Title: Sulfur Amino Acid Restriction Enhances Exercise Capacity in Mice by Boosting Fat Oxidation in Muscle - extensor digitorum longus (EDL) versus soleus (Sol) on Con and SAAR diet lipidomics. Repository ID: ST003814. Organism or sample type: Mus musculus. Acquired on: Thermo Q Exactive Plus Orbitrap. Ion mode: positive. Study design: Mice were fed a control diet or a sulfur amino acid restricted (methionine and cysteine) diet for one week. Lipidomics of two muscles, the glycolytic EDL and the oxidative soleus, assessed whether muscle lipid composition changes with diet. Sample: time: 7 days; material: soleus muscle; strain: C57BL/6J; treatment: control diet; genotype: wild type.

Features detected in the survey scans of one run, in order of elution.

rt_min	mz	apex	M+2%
16.59	730.351	6.4e5	-
16.59	708.648	6.4e5	-
16.59	802.653	5.6e5	-
16.59	694.717	4.8e5	-
16.59	600.556	3.7e5	-
16.59	767.676	3.1e5	-
16.59	526.316	3.0e5	-
16.59	854.686	2.6e5	-
16.59	880.676	2.6e5	-
16.59	853.652	2.5e5	-
16.62	856.677	1.3e6	-
16.62	547.471	8.7e5	-
16.62	964.779	6.8e5	-
16.62	694.597	6.4e5	-
16.62	337.273	6.2e5	-
16.62	784.644	5.8e5	-
16.62	614.535	5.0e5	-
16.62	608.596	4.3e5	-
16.62	538.538	3.5e5	-
16.62	652.020	3.2e5	-
16.62	419.261	3.2e5	-
16.62	766.617	2.7e5	-
16.62	809.624	2.7e5	-
16.64	848.696	2.1e6	-
16.64	947.910	1.8e6	21
16.64	341.304	1.5e6	-
16.64	736.645	1.2e6	-
16.64	693.577	1.1e6	-
16.64	772.643	1.1e6	-
16.64	667.525	1.0e6	-
16.64	717.576	8.2e5	-
16.64	645.545	8.0e5	-
16.64	784.621	6.9e5	-
16.64	707.520	6.8e5	-
16.64	730.596	5.3e5	-
16.64	673.478	4.5e5	-
16.64	868.722	3.8e5	-
16.64	575.502	3.7e5	-
16.64	653.084	3.4e5	-
16.64	780.635	2.8e5	-
